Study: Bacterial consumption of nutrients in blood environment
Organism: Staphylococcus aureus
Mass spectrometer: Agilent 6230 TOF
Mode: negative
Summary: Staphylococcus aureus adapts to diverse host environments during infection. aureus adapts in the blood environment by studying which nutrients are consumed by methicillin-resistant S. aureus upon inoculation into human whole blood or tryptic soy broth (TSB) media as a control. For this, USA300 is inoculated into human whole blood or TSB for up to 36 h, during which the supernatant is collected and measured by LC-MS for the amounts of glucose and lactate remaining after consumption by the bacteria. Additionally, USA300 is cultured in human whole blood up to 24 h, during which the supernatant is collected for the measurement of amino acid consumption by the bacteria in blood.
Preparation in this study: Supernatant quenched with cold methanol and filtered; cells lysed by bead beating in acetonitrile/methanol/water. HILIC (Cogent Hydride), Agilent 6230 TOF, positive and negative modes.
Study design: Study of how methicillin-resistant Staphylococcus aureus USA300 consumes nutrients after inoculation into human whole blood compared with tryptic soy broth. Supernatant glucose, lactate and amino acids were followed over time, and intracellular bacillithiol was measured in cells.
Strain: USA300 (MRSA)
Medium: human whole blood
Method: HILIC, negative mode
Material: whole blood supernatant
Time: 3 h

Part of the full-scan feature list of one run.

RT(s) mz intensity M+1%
79 350.083 3.1e4 -
79 362.067 2.4e4 -
79 204.041 2.1e4 -
79 75.008 2.0e4 -
79 225.888 1.9e4 -
79 227.885 1.7e4 -
79 476.158 1.6e4 -
79 473.164 1.6e4 -
79 385.061 1.4e4 -
79 257.817 9.8e3 -
80 271.068 2.4e4 -
80 116.034 2.4e4 -
80 369.072 2.3e4 -
80 232.051 2.2e4 -
80 152.015 2.0e4 -
80 399.077 1.7e4 -
80 171.015 1.6e4 -
80 274.060 1.0e4 -
80 464.299 8.9e3 -
80 338.087 8.0e3 -
80 240.043 7.8e3 -
81 289.099 3.4e4 -
81 327.068 3.2e4 -
81 553.292 2.5e4 -
81 582.313 2.2e4 -
81 408.131 2.0e4 -
81 132.028 2.0e4 -
81 246.060 1.9e4 -
81 209.959 1.8e4 -
81 306.079 1.7e4 -
81 207.960 1.5e4 -
81 521.193 9.9e3 -
81 489.216 9.3e3 -
82 288.875 3.0e4 -
82 290.873 2.9e4 -
82 394.119 2.1e4 -
82 503.207 2.1e4 -
82 112.038 2.0e4 -
82 405.144 1.9e4 -
82 554.289 1.9e4 -
82 197.032 1.9e4 -
82 461.206 1.5e4 -
82 420.141 1.4e4 -
82 286.063 1.2e4 -
82 588.366 1.2e4 -
82 292.871 1.1e4 -
82 201.966 1.1e4 -
82 308.079 7.3e3 -
83 290.095 3.5e4 -
83 184.020 3.2e4 -
83 285.069 2.3e4 -
83 196.809 2.2e4 -
83 373.114 1.9e4 -
83 427.170 1.4e4 -
83 409.135 1.3e4 -
83 252.069 1.2e4 -
83 151.873 7.6e3 -
83 74.940 6.9e3 -
83 177.835 6.6e3 -
84 204.088 3.3e4 -
84 72.942 3.3e4 -
84 254.077 2.9e4 -
84 198.806 2.7e4 -
84 164.834 2.2e4 -
84 407.163 2.0e4 -
84 259.018 2.0e4 -
84 157.861 1.9e4 -
84 382.118 1.6e4 -
84 540.272 1.4e4 -
84 203.798 1.3e4 -
85 334.116 3.2e4 -
85 108.900 1.6e4 -
85 244.060 1.5e4 -
85 459.159 1.3e4 -
85 571.496 1.3e4 -
85 229.107 1.2e4 -
85 110.897 1.2e4 -
85 735.452 9.9e3 -
85 96.921 8.7e3 -
86 209.807 3.5e4 -
86 207.811 2.6e4 -
86 362.065 1.8e4 -
86 130.955 1.8e4 -
86 211.804 1.7e4 -
86 343.064 1.7e4 -
86 84.975 1.6e4 -
86 287.059 1.5e4 -
87 249.963 1.2e4 -
87 92.007 1.0e4 -
88 214.781 2.0e4 -
88 216.779 1.6e4 -
88 378.922 1.2e4 -
88 111.853 6.9e3 -
90 333.068 3.7e4 -
90 199.968 2.7e4 -
90 367.996 1.7e4 -
90 204.000 1.6e4 -
90 361.065 1.5e4 -
90 494.116 1.4e4 -
90 263.898 1.4e4 -
